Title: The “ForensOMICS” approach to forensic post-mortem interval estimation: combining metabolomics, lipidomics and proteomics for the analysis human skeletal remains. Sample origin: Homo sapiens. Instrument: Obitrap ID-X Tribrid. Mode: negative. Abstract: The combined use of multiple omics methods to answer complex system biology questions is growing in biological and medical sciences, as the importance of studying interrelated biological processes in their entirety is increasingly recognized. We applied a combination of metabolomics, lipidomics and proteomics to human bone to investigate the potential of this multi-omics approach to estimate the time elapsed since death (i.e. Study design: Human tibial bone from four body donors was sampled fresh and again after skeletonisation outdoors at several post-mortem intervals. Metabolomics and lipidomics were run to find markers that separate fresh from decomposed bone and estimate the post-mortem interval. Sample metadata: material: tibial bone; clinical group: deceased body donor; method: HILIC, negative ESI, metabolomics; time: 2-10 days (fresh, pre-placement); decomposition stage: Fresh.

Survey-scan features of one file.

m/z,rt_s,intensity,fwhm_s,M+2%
495.366,253,5.3e4,6,-
790.589,253,4.9e4,25,-
643.568,253,3.9e4,6,-
793.165,253,1.5e5,5,89
820.565,253,8.8e4,11,-
374.905,253,5.4e4,112,-
641.461,254,1.1e5,19,-
507.386,254,9.9e4,13,-
411.219,254,4.2e4,6,-
625.466,256,1.4e5,17,-
818.551,256,7.3e4,12,-
789.585,256,9.9e4,25,-
459.325,256,6.0e4,6,-
642.461,256,5.6e4,26,-
508.389,257,3.8e4,13,-
623.450,258,4.5e4,9,-
735.539,259,1.1e5,8,-
717.516,259,8.7e4,7,-
578.866,259,3.6e4,69,-
658.451,260,3.8e4,27,-
820.600,262,7.5e4,20,-
507.367,264,1.5e5,5,-
781.454,264,4.9e4,12,-
761.554,264,1.4e5,9,-
684.467,264,1.3e5,19,-
588.895,264,9.0e4,180,-
657.448,264,5.9e4,12,-
459.325,265,9.8e4,6,-
656.883,266,3.6e4,109,-
668.478,266,1.2e5,21,-
871.589,267,3.8e4,27,-
846.581,268,7.6e4,13,-
953.210,268,5.3e4,7,79
776.573,269,1.2e5,50,-
729.550,269,6.5e4,25,-
649.466,269,4.6e4,16,-
659.463,270,4.5e4,14,-
445.258,272,1.3e5,169,-
807.469,272,7.5e4,22,-
1029.208,272,6.1e4,6,76
801.586,272,1.9e5,13,-
683.463,272,7.7e4,19,-
809.483,272,5.9e4,20,-
788.573,272,5.0e4,9,-
755.565,273,1.5e5,27,-
686.482,273,9.9e4,20,-
713.502,273,5.7e4,14,-
772.557,273,3.8e4,28,-
730.552,273,3.5e4,27,-
751.533,273,3.7e4,8,-
685.477,274,1.0e5,14,-
756.568,274,7.6e4,28,-
1153.717,274,5.8e4,6,25
712.498,275,1.4e5,19,-
845.572,275,5.8e4,40,-
765.585,276,1.8e5,11,12
593.404,276,1.4e5,7,-
781.579,276,8.2e4,19,-
412.121,276,7.4e4,132,-
810.486,277,3.6e4,12,-
666.456,277,3.7e4,10,-
844.568,278,4.3e4,16,-
522.320,278,1.3e5,6,-
573.317,278,4.0e4,6,-
495.302,278,3.8e4,7,-
723.539,279,7.9e4,9,19
771.516,279,4.0e4,5,-
773.557,279,3.7e4,15,-
677.497,280,1.5e5,26,13
808.472,280,3.8e4,22,-
710.482,280,1.5e5,21,-
510.879,282,4.2e4,166,-
705.516,282,7.8e4,7,-
636.458,283,4.2e4,6,-
761.553,283,1.6e5,11,-
753.547,283,3.5e4,13,-
847.587,284,7.2e4,13,-
779.559,284,5.3e4,16,-
711.387,284,4.0e4,7,-
461.304,284,3.6e4,7,-
808.598,286,3.7e4,11,-
597.410,287,9.2e4,7,-
781.608,287,8.2e4,14,-
614.399,288,5.6e4,7,-
787.570,289,1.8e5,7,-
802.588,289,1.0e5,15,-
611.450,289,9.5e4,6,-
521.401,289,8.9e4,11,-
666.456,289,5.0e4,11,-
871.650,289,4.7e4,12,-
807.623,291,1.3e5,13,-
766.589,291,1.1e5,14,-
588.836,293,3.7e4,32,-
874.607,293,3.6e4,11,-
461.362,294,1.5e5,6,-
514.891,294,9.6e4,177,-
649.466,294,4.7e4,10,-
505.330,295,7.8e4,6,-
737.555,296,1.6e5,9,12
863.582,296,4.2e4,14,-
